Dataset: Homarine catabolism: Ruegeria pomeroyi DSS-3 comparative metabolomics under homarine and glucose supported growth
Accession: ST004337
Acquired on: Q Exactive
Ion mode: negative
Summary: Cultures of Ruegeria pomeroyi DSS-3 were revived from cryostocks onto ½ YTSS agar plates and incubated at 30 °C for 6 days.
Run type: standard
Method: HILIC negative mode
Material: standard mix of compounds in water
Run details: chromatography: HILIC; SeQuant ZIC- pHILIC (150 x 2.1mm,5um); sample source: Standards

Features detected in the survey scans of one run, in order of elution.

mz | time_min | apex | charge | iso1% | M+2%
115.0389 | 0.09 | 4.3e5 | - | - | -
100.0392 | 0.09 | 4.3e5 | - | - | -
112.0028 | 0.09 | 4.0e5 | - | - | -
112.0392 | 0.09 | 3.7e5 | - | - | -
99.0552 | 0.09 | 3.2e5 | - | - | -
96.0555 | 0.09 | 3.2e5 | - | - | -
99.0076 | 0.09 | 2.5e5 | - | - | -
129.0546 | 0.09 | 2.4e5 | - | - | -
112.0141 | 0.09 | 2.2e5 | - | - | -
89.0232 | 0.09 | 2.1e5 | - | - | -
92.0493 | 0.09 | 1.6e5 | - | - | -
113.0233 | 0.09 | 1.4e5 | - | - | -
123.9329 | 0.09 | 8.8e4 | - | - | -
161.8931 | 0.13 | 4.4e5 | - | - | -
158.8922 | 0.13 | 4.0e5 | - | - | -
178.8434 | 0.13 | 1.0e5 | - | - | -
138.9095 | 0.13 | 7.4e4 | - | - | -
76.0109 | 0.14 | 6.3e4 | - | - | -
171.1019 | 0.14 | 4.1e4 | - | - | -
272.8832 | 0.16 | 1.5e5 | - | - | -
192.9108 | 0.16 | 5.5e4 | - | - | -
122.0349 | 0.18 | 3.3e5 | - | - | -
147.0667 | 0.18 | 3.0e5 | - | - | -
186.0778 | 0.18 | 3.0e5 | - | - | -
171.0668 | 0.18 | 2.8e5 | - | - | -
159.0668 | 0.18 | 2.5e5 | - | - | -
107.0239 | 0.18 | 2.4e5 | - | - | -
108.0555 | 0.18 | 2.1e5 | - | - | -
93.0082 | 0.18 | 1.8e5 | - | - | -
108.0191 | 0.18 | 1.7e5 | - | - | -
135.0665 | 0.18 | 1.5e5 | - | - | -
173.0824 | 0.18 | 1.5e5 | - | - | -
134.0713 | 0.18 | 1.5e5 | - | - | -
90.0086 | 0.18 | 1.4e5 | - | - | -
146.0714 | 0.18 | 1.3e5 | - | - | -
198.0779 | 0.18 | 1.2e5 | - | - | -
123.0665 | 0.18 | 1.1e5 | - | - | -
160.0620 | 0.18 | 1.1e5 | - | - | -
161.0824 | 0.18 | 1.0e5 | - | - | -
160.0507 | 0.18 | 9.1e4 | - | - | -
104.0242 | 0.18 | 8.2e4 | - | - | -
188.0931 | 0.18 | 7.7e4 | - | - | -
140.0455 | 0.18 | 7.2e4 | - | - | -
148.0619 | 0.18 | 6.9e4 | - | - | -
184.0621 | 0.18 | 6.5e4 | - | - | -
191.0932 | 0.18 | 5.7e4 | - | - | -
210.0781 | 0.18 | 5.3e4 | - | - | -
228.0888 | 0.18 | 5.0e4 | - | - | -
164.0821 | 0.18 | 4.5e4 | - | - | -
141.0660 | 0.18 | 4.0e4 | - | - | -
125.0710 | 0.18 | 4.0e4 | - | - | -
200.0937 | 0.21 | 4.9e4 | - | - | -
336.3273 | 0.24 | 1.2e5 | - | - | -
61.0267 | 0.24 | 4.2e4 | - | - | -
134.8936 | 0.26 | 1.4e5 | - | - | -
123.9010 | 0.26 | 4.4e4 | - | - | -
273.8831 | 0.26 | 4.2e4 | - | - | -
61.0166 | 0.28 | 2.5e5 | - | - | -
215.0094 | 0.31 | 4.0e4 | - | - | -
238.8698 | 0.35 | 1.0e5 | - | - | -
227.0351 | 0.35 | 4.4e4 | - | - | -
236.8701 | 0.36 | 5.6e4 | - | - | -
101.0596 | 0.38 | 1.9e5 | - | - | -
96.9589 | 0.40 | 1.7e5 | - | - | -
183.0667 | 0.41 | 6.7e4 | - | - | -
108.0385 | 0.41 | 4.5e4 | - | - | -
108.9951 | 0.43 | 3.8e4 | - | - | -
101.0345 | 0.45 | 3.8e4 | - | - | -
61.0169 | 0.47 | 3.4e5 | - | - | -
88.0028 | 0.47 | 1.4e5 | - | - | -
146.0238 | 0.47 | 4.7e4 | - | - | -
206.0464 | 0.48 | 3.9e4 | - | - | -
61.0164 | 0.50 | 2.1e5 | - | - | -
239.8710 | 0.55 | 5.9e4 | - | - | -
211.9116 | 0.55 | 4.1e4 | - | - | -
80.9156 | 0.56 | 5.0e4 | - | - | -
140.0455 | 0.59 | 4.9e4 | - | - | -
79.0289 | 0.59 | 4.0e4 | - | - | -
227.0147 | 0.59 | 3.9e4 | - | - | -
242.8727 | 0.61 | 5.5e4 | - | - | -
250.1447 | 0.61 | 5.1e4 | - | - | -
474.2860 | 0.61 | 3.9e4 | - | - | -
168.0493 | 0.64 | 7.7e4 | - | - | -
174.0777 | 0.64 | 6.5e4 | - | - | -
213.0885 | 0.64 | 5.6e4 | - | - | -
184.0620 | 0.64 | 5.6e4 | - | - | -
164.0821 | 0.64 | 5.5e4 | - | - | -
225.0890 | 0.64 | 5.3e4 | - | - | -
228.0886 | 0.64 | 4.2e4 | - | - | -
142.0401 | 0.64 | 4.0e4 | - | - | -
76.9869 | 0.64 | 3.9e4 | - | - | -
118.0399 | 0.66 | 2.4e5 | - | - | -
171.0668 | 0.66 | 2.1e5 | - | - | -
92.0323 | 0.66 | 4.0e4 | - | - | -
135.9700 | 0.66 | 3.8e4 | - | - | -
156.0558 | 0.68 | 3.9e4 | - | - | -
61.0169 | 0.73 | 2.0e5 | - | - | -
202.0728 | 0.73 | 6.7e4 | - | - | -
146.0350 | 0.73 | 5.3e4 | - | - | -
210.0781 | 0.73 | 4.9e4 | - | - | -
213.0888 | 0.76 | 5.6e4 | - | - | -
129.0546 | 0.76 | 3.8e4 | - | - | -
164.0344 | 0.77 | 4.3e4 | - | - | -
126.0298 | 0.77 | 4.2e4 | - | - | -
95.0602 | 0.77 | 3.9e4 | - | - | -
204.0887 | 0.84 | 4.0e4 | - | - | -
139.0503 | 0.84 | 3.8e4 | - | - | -
226.9976 | 0.86 | 3.9e4 | - | - | -
119.0239 | 0.87 | 6.7e4 | - | - | -
76.0109 | 0.87 | 5.5e4 | - | - | -
133.0590 | 0.87 | 5.4e4 | - | - | -
162.0776 | 0.91 | 1.0e5 | - | - | -
216.0886 | 0.91 | 5.7e4 | - | - | -
61.9862 | 0.91 | 4.7e4 | - | - | -
61.0259 | 0.94 | 4.7e4 | - | - | -
61.0164 | 0.95 | 1.7e5 | - | - | -
80.0106 | 0.95 | 7.2e4 | - | - | -
66.0085 | 0.99 | 2.5e5 | - | - | -
122.0349 | 0.99 | 2.1e5 | - | - | -
108.0555 | 0.99 | 1.6e5 | - | - | -
69.0082 | 0.99 | 1.5e5 | - | - | -
134.0713 | 0.99 | 1.4e5 | - | - | -
76.9868 | 0.99 | 7.5e4 | - | - | -
152.0456 | 0.99 | 6.0e4 | - | - | -
151.0616 | 0.99 | 6.0e4 | - | - | -
173.0459 | 0.99 | 5.9e4 | - | - | -
225.0889 | 0.99 | 5.6e4 | - | - | -
134.0587 | 0.99 | 5.3e4 | - | - | -
100.0028 | 0.99 | 4.8e4 | - | - | -
140.0455 | 0.99 | 4.7e4 | - | - | -
99.0552 | 0.99 | 4.5e4 | - | - | -
236.8701 | 0.99 | 4.4e4 | - | - | -
109.0508 | 0.99 | 4.4e4 | - | - | -
139.0504 | 0.99 | 4.4e4 | - | - | -
108.0385 | 0.99 | 4.2e4 | - | - | -
116.0342 | 1.00 | 5.7e4 | - | - | -
84.0272 | 1.00 | 5.1e4 | - | - | -
61.0167 | 1.02 | 2.1e5 | - | - | -
135.0554 | 1.02 | 6.3e4 | - | - | -
61.0026 | 1.02 | 5.6e4 | - | - | -
92.0323 | 1.02 | 4.9e4 | - | - | -
103.0388 | 1.04 | 4.1e4 | - | - | -
265.1572 | 1.04 | 3.7e4 | - | - | -
235.1211 | 1.08 | 1.7e5 | 1 | 19 | -
61.0174 | 1.08 | 8.7e4 | - | - | -
61.9861 | 1.08 | 4.9e4 | - | - | -
148.0619 | 1.10 | 4.4e4 | - | - | -
94.0286 | 1.12 | 5.2e4 | - | - | -
118.9172 | 1.12 | 4.9e4 | - | - | -
226.9836 | 1.12 | 4.5e4 | - | - | -
93.0082 | 1.14 | 1.1e5 | - | - | -
123.0665 | 1.14 | 1.0e5 | - | - | -
187.0618 | 1.14 | 7.2e4 | - | - | -
104.0242 | 1.14 | 6.9e4 | - | - | -
202.0728 | 1.14 | 6.6e4 | - | - | -
94.0398 | 1.14 | 5.5e4 | - | - | -
84.0443 | 1.14 | 5.4e4 | - | - | -
140.0455 | 1.14 | 5.3e4 | - | - | -
283.6373 | 1.14 | 4.2e4 | - | - | -
66.0085 | 1.15 | 2.1e5 | - | - | -
76.9868 | 1.15 | 7.1e4 | - | - | -
160.0619 | 1.15 | 5.0e4 | - | - | -
149.0823 | 1.15 | 4.3e4 | - | - | -
146.0238 | 1.18 | 4.3e4 | - | - | -
164.0820 | 1.20 | 6.1e4 | - | - | -
160.0507 | 1.20 | 6.1e4 | - | - | -
201.0775 | 1.20 | 5.1e4 | - | - | -
183.0669 | 1.20 | 4.8e4 | - | - | -
215.0094 | 1.20 | 4.2e4 | - | - | -
131.0353 | 1.22 | 2.2e5 | - | - | -
325.1842 | 1.22 | 1.1e5 | - | - | -
248.0799 | 1.22 | 5.3e4 | - | - | -
122.0712 | 1.22 | 3.9e4 | - | - | -
311.1687 | 1.23 | 1.7e5 | 1 | 21 | -
165.0402 | 1.23 | 6.5e4 | - | - | -
210.0781 | 1.23 | 5.7e4 | - | - | -
150.0299 | 1.23 | 5.2e4 | - | - | -
108.0385 | 1.23 | 5.0e4 | - | - | -
174.0776 | 1.23 | 4.9e4 | - | - | -
110.0429 | 1.23 | 4.8e4 | - | - | -
151.0616 | 1.23 | 4.1e4 | - | - | -
297.1529 | 1.25 | 8.9e4 | - | - | -
115.0057 | 1.25 | 4.3e4 | - | - | -
239.0670 | 1.27 | 2.3e5 | - | - | -
115.0501 | 1.27 | 3.9e4 | - | - | -
186.0778 | 1.28 | 1.8e5 | - | - | -
135.0666 | 1.28 | 1.2e5 | - | - | -
251.0959 | 1.28 | 6.6e4 | - | - | -
158.0715 | 1.28 | 5.3e4 | - | - | -
265.1477 | 1.28 | 5.2e4 | - | - | -
132.0192 | 1.28 | 5.2e4 | - | - | -
191.0932 | 1.28 | 4.6e4 | - | - | -
92.0323 | 1.28 | 4.3e4 | - | - | -
293.1759 | 1.30 | 1.5e5 | - | - | -
134.0587 | 1.31 | 3.8e4 | - | - | -
226.9759 | 1.36 | 4.2e4 | - | - | -
146.0349 | 1.38 | 4.8e4 | - | - | -
196.0622 | 1.38 | 4.5e4 | - | - | -
310.9020 | 1.38 | 3.8e4 | - | - | -
174.9538 | 1.38 | 3.8e4 | - | - | -
